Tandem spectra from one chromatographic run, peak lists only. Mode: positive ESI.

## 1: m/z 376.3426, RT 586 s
376.342:999 332.315:13 318.300:10 300.289:5 146.117:13 146.081:8 134.118:105 132.102:15 120.102:21 116.107:10 114.091:6 102.091:166 89.060:22 88.076:44 85.101:25 75.044:15

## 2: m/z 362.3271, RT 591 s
362.328:999 345.208:9 344.331:6 318.300:21 285.149:6 235.169:8 132.102:30 121.102:6 120.102:179 118.086:10 102.091:84 88.076:35 85.101:9 75.044:22

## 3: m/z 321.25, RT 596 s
321.254:674 289.227:999 261.233:249

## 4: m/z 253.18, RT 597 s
253.180:192 221.154:175 221.118:136 197.117:999 193.159:94 179.143:80 179.107:229 175.148:106 157.101:62 151.112:63 147.117:65 141.055:450 137.096:80 133.101:96 123.044:93 121.101:96 119.086:99 109.101:69 107.086:78 95.086:90 93.070:63 81.070:75

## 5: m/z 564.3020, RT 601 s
387.202:214 227.128:30 201.112:999 169.086:54 161.081:44 143.071:97 129.055:83 115.076:72 111.044:243 101.060:75 83.049:34

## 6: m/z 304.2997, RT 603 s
304.300:999 212.238:254 91.054:432

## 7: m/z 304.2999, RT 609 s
304.300:999 212.238:161 91.054:270

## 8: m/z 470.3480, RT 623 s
470.346:137 342.228:200 283.227:195 279.231:173 251.201:256 189.112:146 188.128:423 186.149:451 174.113:515 172.133:999 156.102:740 155.107:275 154.123:138 140.107:313 139.076:294 125.096:127 121.101:128 114.128:362 113.096:190 111.081:150 97.102:133 95.086:195

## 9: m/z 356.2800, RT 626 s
227.128:999 209.117:37 165.091:477 147.081:36 139.075:63 133.086:156 121.065:570 93.070:65 89.060:247

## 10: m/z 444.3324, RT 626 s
427.306:263 412.356:69 315.181:999 299.164:46 277.217:156 233.190:128 227.128:38 209.117:151 199.073:58 177.112:80 165.091:376 147.081:97 133.086:439 121.101:45 121.065:525 119.086:35 109.102:59 95.086:86 93.070:85 91.055:48 89.060:589 81.070:57

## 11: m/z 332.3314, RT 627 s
332.331:999 240.269:279 91.054:465

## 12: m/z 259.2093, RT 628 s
259.209:999 199.149:17 161.100:28 147.084:23 147.066:21 133.068:30 129.055:22 119.053:24 115.058:21 111.117:48 111.044:22 109.101:23 105.037:32 101.042:21 97.101:119 95.086:38 91.021:43 87.026:34 85.101:38 83.086:145 81.070:36 77.006:87

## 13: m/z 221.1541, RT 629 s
221.154:999 203.143:105 193.159:354 185.133:53 179.143:86 170.109:31 165.091:346 163.148:31 163.112:31 161.133:34 153.091:270 147.081:66 137.096:44 135.117:33 135.081:30 133.101:34 123.081:31 121.101:27 119.086:67 109.101:51 107.086:112 95.086:59

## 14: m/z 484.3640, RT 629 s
484.361:117 370.259:88 284.222:83 283.227:152 252.196:85 251.201:353 203.128:111 202.144:282 186.149:512 170.118:999 154.123:186 153.091:91 141.091:96 135.081:91 125.096:184 114.128:80 109.101:81 107.086:103 100.112:396 97.101:82 95.086:100 81.070:81

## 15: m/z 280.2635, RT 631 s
280.263:435 263.237:600 245.227:685 175.148:178 163.148:178 161.133:234 149.133:188 147.117:308 135.117:246 133.101:368 123.117:371 121.101:336 119.086:238 114.091:199 109.101:682 107.086:210 105.070:202 97.101:384 95.086:999 93.070:246 83.086:561 81.070:947

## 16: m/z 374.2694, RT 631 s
226.144:999 173.133:104 159.117:171 147.117:173 145.101:229 135.117:166 133.101:138 131.086:118 126.092:205 125.084:145 123.117:169 121.101:198 119.086:214 109.101:244 107.086:237 105.070:282 95.086:314 95.049:133 93.070:191 91.054:128 86.097:417 81.070:289

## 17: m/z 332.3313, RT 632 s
332.331:999 240.269:233 91.054:382

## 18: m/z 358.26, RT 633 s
358.255:113 326.233:38 317.193:45 298.238:44 277.180:31 176.092:657 159.066:60 158.081:289 144.066:999 116.071:570 109.101:45 98.060:240 95.086:53 84.045:324

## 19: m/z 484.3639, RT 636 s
484.361:123 342.228:180 311.258:176 310.201:139 284.222:59 279.232:432 186.149:931 175.097:90 174.113:394 169.122:177 154.123:352 143.070:210 142.086:999 135.117:60 128.143:266 127.112:127 125.060:313 114.091:64 111.081:121 109.101:145 95.086:88 81.070:96

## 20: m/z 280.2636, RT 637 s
280.263:357 263.237:512 245.227:574 175.148:175 163.148:162 161.133:235 149.133:181 147.117:258 135.117:215 133.101:339 123.117:315 121.101:263 119.086:246 109.101:647 107.086:213 105.070:158 100.076:158 97.101:362 95.086:999 93.070:221 83.086:495 81.070:889

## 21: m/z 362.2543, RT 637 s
201.112:39 185.154:999 127.112:117 109.101:38

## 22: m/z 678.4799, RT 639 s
678.487:49 661.455:83 382.347:63 362.327:46 335.258:86 291.232:352 270.316:56 247.205:239 191.107:57 177.112:211 165.092:88 163.112:63 149.096:107 147.080:145 135.081:79 133.086:781 131.070:86 121.065:215 93.070:54 89.060:999 87.044:242 85.101:189

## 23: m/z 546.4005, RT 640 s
529.374:168 447.347:31 403.233:192 335.258:79 315.180:39 291.232:356 247.206:290 209.117:129 191.107:37 177.112:196 165.091:275 163.112:33 149.096:45 147.080:128 133.086:698 131.070:33 121.065:393 93.070:54 89.060:999 87.044:112 85.101:226

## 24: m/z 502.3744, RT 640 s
485.348:230 447.347:38 359.207:416 335.258:47 315.181:35 291.232:356 271.154:45 247.206:266 209.117:143 177.113:167 165.091:433 163.112:39 149.096:42 147.081:107 135.080:41 133.086:640 121.065:557 93.070:80 91.054:38 89.060:999 87.044:77 85.101:272

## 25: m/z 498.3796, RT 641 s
498.379:82 311.258:119 298.237:150 279.232:340 266.211:173 189.112:97 188.128:258 186.149:145 174.113:343 170.118:55 156.102:537 154.123:67 153.128:89 139.075:239 135.117:56 128.143:999 128.107:58 111.080:111 109.101:65 95.086:84 83.086:95 81.070:61

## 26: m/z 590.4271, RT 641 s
573.401:169 447.259:88 335.258:87 291.232:446 270.316:71 247.206:171 209.117:85 193.123:39 191.107:42 177.113:214 165.091:203 163.112:101 149.096:160 147.081:130 135.081:111 133.086:738 131.070:42 121.065:340 93.070:41 89.060:999 87.044:133 85.101:205

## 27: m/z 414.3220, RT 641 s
397.295:60 291.232:54 271.154:999 247.206:62 227.128:30 209.117:135 183.102:50 177.112:71 165.091:510 147.081:73 133.086:291 121.065:827 93.070:96 89.060:563 85.101:245

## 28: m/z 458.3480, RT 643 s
441.322:279 335.259:36 315.180:999 291.232:251 271.154:51 247.206:186 227.128:69 209.118:234 177.113:120 165.091:527 163.112:41 149.096:67 147.081:119 135.080:40 133.086:700 121.065:797 93.070:86 91.054:32 89.060:889 87.044:41 85.101:241

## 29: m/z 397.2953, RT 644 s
379.311:45 291.231:83 271.154:592 247.205:61 209.117:150 183.102:55 177.112:62 165.091:554 149.097:50 147.081:107 135.081:49 133.086:340 121.065:999 119.086:56 109.101:64 107.085:49 95.086:52 93.070:159 91.054:58 89.060:694 85.101:291 81.070:56

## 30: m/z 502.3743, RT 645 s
485.348:232 447.347:54 359.207:585 315.180:47 291.232:318 271.153:58 247.206:162 209.117:197 177.113:214 165.091:520 163.112:69 149.096:123 147.081:161 135.081:95 133.086:706 121.065:744 119.049:46 93.070:97 91.054:55 89.060:999 87.044:70 85.101:170

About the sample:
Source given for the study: environmental samples
Mass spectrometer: Q Exactive
Preparation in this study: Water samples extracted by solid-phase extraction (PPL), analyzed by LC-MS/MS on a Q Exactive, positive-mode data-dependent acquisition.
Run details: extract: solid-phase extraction (PPL); setting: coral reef, Moorea; material: reef seawater dissolved organic matter (PPL extract)
Title: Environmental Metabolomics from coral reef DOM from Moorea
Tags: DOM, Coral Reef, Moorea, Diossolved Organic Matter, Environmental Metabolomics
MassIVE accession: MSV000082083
